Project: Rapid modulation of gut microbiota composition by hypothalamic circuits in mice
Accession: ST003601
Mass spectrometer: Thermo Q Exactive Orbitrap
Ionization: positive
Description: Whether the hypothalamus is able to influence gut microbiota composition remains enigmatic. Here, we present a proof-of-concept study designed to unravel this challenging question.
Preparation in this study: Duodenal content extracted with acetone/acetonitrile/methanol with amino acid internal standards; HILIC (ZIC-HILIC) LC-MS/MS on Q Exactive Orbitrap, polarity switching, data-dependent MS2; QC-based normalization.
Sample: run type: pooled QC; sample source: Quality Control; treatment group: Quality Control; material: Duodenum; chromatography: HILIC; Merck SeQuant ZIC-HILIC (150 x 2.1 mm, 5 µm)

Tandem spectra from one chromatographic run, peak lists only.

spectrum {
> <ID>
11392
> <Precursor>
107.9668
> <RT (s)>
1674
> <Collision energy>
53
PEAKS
#1 101.8533 = 51
#2 92.0023 = 74
#3 72.0806 = 52
#4 62.9997 = 100
}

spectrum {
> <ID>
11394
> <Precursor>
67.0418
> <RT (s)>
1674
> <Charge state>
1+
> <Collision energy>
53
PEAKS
#1 56.8817 = 100
#2 56.5539 = 100
#3 51.0659 = 92
}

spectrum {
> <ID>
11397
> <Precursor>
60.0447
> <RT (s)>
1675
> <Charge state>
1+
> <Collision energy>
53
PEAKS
#1 50.1830 = 100
}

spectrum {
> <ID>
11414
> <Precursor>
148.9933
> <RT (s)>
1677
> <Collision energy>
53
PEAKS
#1 121.8345 = 86
#2 104.9886 = 87
#3 92.0043 = 100
#4 76.8835 = 90
}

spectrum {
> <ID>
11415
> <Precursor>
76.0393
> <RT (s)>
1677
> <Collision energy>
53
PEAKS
#1 67.1766 = 29
#2 63.4812 = 25
#3 58.0653 = 100
#4 57.0744 = 29
#5 53.7231 = 24
#6 53.4294 = 26
#7 52.2548 = 22
}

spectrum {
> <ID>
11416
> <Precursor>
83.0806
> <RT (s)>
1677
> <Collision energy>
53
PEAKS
#1 78.9534 = 80
#2 76.7868 = 89
#3 74.0964 = 100
#4 64.7640 = 77
#5 59.1408 = 76
}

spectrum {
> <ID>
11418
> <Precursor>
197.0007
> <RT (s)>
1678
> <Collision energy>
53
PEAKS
#1 195.1428 = 74
#2 182.7366 = 60
#3 173.7328 = 86
#4 134.4368 = 55
#5 75.5798 = 72
#6 72.9373 = 100
#7 71.0356 = 59
#8 62.6130 = 68
#9 57.4783 = 58
#10 53.3892 = 57
}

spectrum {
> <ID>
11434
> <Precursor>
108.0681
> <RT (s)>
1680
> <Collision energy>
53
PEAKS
#1 66.0340 = 82
#2 63.0000 = 100
#3 57.0442 = 66
#4 53.9037 = 52
}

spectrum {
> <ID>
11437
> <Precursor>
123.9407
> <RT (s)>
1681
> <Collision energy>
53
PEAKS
#1 92.0017 = 73
#2 83.0602 = 50
#3 77.0913 = 100
}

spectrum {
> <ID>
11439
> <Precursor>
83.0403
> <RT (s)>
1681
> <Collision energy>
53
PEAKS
#1 79.9320 = 91
#2 64.4036 = 100
#3 52.8329 = 74
#4 51.2326 = 91
}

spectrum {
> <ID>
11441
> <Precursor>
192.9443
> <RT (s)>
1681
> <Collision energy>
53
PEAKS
#1 174.1318 = 66
#2 92.0027 = 100
#3 89.0179 = 63
}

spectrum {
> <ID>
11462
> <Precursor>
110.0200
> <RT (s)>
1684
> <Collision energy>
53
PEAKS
#1 63.9813 = 100
#2 63.0112 = 94
#3 56.9204 = 99
}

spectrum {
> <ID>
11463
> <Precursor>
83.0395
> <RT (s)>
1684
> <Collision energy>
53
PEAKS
#1 78.4037 = 100
#2 61.4800 = 85
#3 59.4923 = 76
#4 59.4890 = 93
#5 55.9193 = 89
#6 53.3514 = 73
#7 51.6504 = 70
}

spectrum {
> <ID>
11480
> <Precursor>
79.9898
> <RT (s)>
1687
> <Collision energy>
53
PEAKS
#1 69.3327 = 76
#2 52.0187 = 100
}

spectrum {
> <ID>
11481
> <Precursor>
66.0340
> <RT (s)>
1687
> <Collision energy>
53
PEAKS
#1 66.0340 = 100
#2 61.5635 = 3
#3 60.7738 = 3
#4 59.2298 = 3
}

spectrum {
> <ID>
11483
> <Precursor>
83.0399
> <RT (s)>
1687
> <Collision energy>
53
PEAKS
#1 70.8580 = 100
#2 63.5556 = 90
#3 51.3471 = 96
}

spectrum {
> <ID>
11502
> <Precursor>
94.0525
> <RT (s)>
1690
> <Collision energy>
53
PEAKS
#1 67.0851 = 59
#2 67.0419 = 100
#3 53.0264 = 65
#4 52.0187 = 89
}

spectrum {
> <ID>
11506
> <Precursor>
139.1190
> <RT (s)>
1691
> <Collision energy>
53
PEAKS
#1 121.0395 = 54
#2 119.1138 = 31
#3 112.8284 = 31
#4 92.1101 = 100
#5 75.3891 = 28
#6 72.4423 = 26
}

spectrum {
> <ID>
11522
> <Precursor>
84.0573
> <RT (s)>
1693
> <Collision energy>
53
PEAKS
#1 61.9447 = 75
#2 56.0499 = 100
#3 53.0026 = 80
}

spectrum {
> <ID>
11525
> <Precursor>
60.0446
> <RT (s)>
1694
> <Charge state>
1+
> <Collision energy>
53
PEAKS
#1 60.0811 = 100
#2 60.0447 = 33
#3 59.0626 = 1
}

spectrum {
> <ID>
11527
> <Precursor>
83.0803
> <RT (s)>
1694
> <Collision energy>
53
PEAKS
#1 80.0011 = 100
#2 74.0964 = 99
#3 60.5937 = 78
}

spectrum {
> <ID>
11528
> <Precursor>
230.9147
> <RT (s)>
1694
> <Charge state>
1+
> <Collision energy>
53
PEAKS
#1 106.9493 = 100
#2 64.0521 = 100
}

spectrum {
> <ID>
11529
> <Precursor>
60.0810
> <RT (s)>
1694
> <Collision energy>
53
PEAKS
#1 60.0811 = 100
#2 60.0447 = 32
}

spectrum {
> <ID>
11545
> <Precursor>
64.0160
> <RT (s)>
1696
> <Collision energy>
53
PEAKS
#1 64.0183 = 100
#2 59.6392 = 30
}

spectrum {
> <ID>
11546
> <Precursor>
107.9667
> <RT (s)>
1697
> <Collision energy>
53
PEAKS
#1 102.8840 = 60
#2 63.0000 = 100
#3 57.9092 = 56
}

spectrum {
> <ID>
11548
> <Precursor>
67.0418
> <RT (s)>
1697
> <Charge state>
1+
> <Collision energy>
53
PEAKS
#1 64.0814 = 100
}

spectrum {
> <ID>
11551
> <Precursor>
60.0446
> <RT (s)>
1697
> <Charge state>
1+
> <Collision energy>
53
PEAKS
#1 56.9779 = 100
}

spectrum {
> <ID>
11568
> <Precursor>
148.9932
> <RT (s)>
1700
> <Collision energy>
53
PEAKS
#1 107.9669 = 100
#2 97.7293 = 60
#3 87.0291 = 62
#4 67.9625 = 60
#5 60.6792 = 54
#6 51.3599 = 55
}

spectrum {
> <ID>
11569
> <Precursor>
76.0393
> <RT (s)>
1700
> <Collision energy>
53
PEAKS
#1 74.1038 = 30
#2 61.8446 = 34
#3 60.2022 = 31
#4 58.0653 = 100
#5 52.1672 = 29
}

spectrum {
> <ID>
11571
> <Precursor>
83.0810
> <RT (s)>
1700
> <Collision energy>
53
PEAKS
#1 73.7194 = 100
}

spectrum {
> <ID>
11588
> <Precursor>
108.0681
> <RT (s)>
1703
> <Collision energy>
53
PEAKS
#1 67.0418 = 70
#2 63.0000 = 100
}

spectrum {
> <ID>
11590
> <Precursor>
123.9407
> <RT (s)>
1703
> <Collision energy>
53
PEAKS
#1 92.0010 = 44
#2 83.0603 = 38
#3 77.0912 = 100
#4 58.0101 = 33
}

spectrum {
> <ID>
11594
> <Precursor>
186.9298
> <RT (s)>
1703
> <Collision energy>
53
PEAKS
#1 125.6496 = 91
#2 119.4083 = 94
#3 92.7101 = 88
#4 85.0531 = 92
#5 83.9420 = 97
#6 75.4584 = 97
#7 74.6296 = 100
#8 64.7872 = 89
#9 55.0165 = 81
#10 51.7119 = 77
}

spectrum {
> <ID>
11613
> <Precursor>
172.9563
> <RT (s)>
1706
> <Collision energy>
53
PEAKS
#1 168.2174 = 8
#2 132.1021 = 28
#3 86.0965 = 100
#4 69.0700 = 7
}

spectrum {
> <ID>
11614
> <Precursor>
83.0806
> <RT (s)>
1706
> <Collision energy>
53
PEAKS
#1 81.0028 = 98
#2 61.5976 = 100
#3 51.3451 = 100
#4 51.2640 = 80
}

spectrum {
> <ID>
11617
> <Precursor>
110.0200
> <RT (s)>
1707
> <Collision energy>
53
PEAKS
#1 74.4203 = 86
#2 63.0483 = 94
#3 61.7908 = 96
#4 60.9555 = 100
}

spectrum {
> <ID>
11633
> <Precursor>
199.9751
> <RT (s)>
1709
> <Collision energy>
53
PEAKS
#1 104.0240 = 100
#2 96.0808 = 92
#3 60.0847 = 92
#4 58.9049 = 78
#5 52.9645 = 91
}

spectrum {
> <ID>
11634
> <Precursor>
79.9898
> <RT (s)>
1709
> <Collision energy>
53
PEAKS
#1 60.1726 = 98
#2 50.5264 = 100
}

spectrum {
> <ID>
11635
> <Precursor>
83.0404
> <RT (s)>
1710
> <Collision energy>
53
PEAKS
#1 61.6976 = 100
}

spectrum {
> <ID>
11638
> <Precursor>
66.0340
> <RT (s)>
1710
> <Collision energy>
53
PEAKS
#1 66.0340 = 100
#2 53.0025 = 4
}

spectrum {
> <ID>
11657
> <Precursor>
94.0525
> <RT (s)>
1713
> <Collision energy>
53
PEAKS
#1 94.0524 = 84
#2 68.0355 = 97
#3 52.0186 = 100
}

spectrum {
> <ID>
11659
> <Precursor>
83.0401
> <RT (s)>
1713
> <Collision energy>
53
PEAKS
#1 65.0315 = 100
}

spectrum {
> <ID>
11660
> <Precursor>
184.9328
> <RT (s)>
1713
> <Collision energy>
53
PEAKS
#1 92.0037 = 92
#2 76.0480 = 100
#3 60.0126 = 82
#4 51.0579 = 75
}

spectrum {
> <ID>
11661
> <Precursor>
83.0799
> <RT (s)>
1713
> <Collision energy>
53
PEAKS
#1 74.0965 = 100
#2 61.0285 = 31
#3 60.0447 = 19
#4 57.0701 = 25
}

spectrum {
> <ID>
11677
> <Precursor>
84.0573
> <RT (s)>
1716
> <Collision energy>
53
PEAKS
#1 56.0499 = 100
#2 53.0028 = 90
}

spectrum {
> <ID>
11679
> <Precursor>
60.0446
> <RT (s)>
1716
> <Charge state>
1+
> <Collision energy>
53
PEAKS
#1 60.0447 = 100
#2 55.9663 = 2
}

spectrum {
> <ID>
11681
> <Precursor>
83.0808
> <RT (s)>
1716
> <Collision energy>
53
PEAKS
#1 74.0964 = 94
#2 66.6275 = 100
#3 50.7537 = 76
}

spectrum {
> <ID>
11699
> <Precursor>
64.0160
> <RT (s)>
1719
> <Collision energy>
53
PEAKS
#1 64.0184 = 100
#2 59.5761 = 45
#3 50.4892 = 34
}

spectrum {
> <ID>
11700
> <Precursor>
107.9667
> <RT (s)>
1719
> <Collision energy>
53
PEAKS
#1 78.0232 = 42
#2 62.9998 = 100
}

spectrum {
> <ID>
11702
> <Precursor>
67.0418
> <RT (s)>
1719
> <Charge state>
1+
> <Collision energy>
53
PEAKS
#1 58.6063 = 100
}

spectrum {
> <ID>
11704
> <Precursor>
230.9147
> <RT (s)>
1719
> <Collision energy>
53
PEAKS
#1 173.5796 = 82
#2 159.2757 = 100
#3 149.2867 = 82
#4 120.5798 = 90
#5 99.2649 = 78
#6 67.1434 = 74
#7 62.8123 = 77
#8 61.1119 = 69
#9 59.1991 = 78
#10 51.4138 = 64
}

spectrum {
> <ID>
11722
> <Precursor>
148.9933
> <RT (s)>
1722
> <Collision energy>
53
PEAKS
#1 92.0037 = 100
#2 67.3747 = 96
#3 56.3554 = 79
}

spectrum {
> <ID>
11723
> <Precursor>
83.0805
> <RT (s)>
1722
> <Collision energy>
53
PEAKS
#1 75.5479 = 100
#2 59.5863 = 94
}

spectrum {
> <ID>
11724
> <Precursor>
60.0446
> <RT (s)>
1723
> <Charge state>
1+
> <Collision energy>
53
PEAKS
#1 52.4586 = 100
}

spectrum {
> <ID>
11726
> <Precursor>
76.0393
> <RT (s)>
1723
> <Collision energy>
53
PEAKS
#1 67.6389 = 40
#2 58.0654 = 100
#3 53.7442 = 35
}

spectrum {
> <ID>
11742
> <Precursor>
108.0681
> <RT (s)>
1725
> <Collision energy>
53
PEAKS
#1 92.0032 = 100
#2 62.9998 = 66
}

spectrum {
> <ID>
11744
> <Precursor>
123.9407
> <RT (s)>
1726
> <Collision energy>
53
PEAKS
#1 110.9286 = 42
#2 92.0043 = 100
#3 77.0913 = 94
}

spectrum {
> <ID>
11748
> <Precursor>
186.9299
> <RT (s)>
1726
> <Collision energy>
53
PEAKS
#1 126.9848 = 68
#2 115.1119 = 53
#3 92.0019 = 100
#4 62.9293 = 57
}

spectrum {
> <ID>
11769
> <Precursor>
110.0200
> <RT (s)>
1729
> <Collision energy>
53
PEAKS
#1 92.0064 = 63
#2 92.0010 = 100
#3 60.0803 = 47
}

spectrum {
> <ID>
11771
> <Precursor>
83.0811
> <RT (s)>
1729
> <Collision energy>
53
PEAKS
#1 74.0967 = 100
#2 72.8300 = 62
#3 71.7035 = 61
#4 71.2382 = 61
#5 68.8121 = 60
#6 65.1669 = 56
#7 55.6583 = 58
#8 53.0273 = 64
}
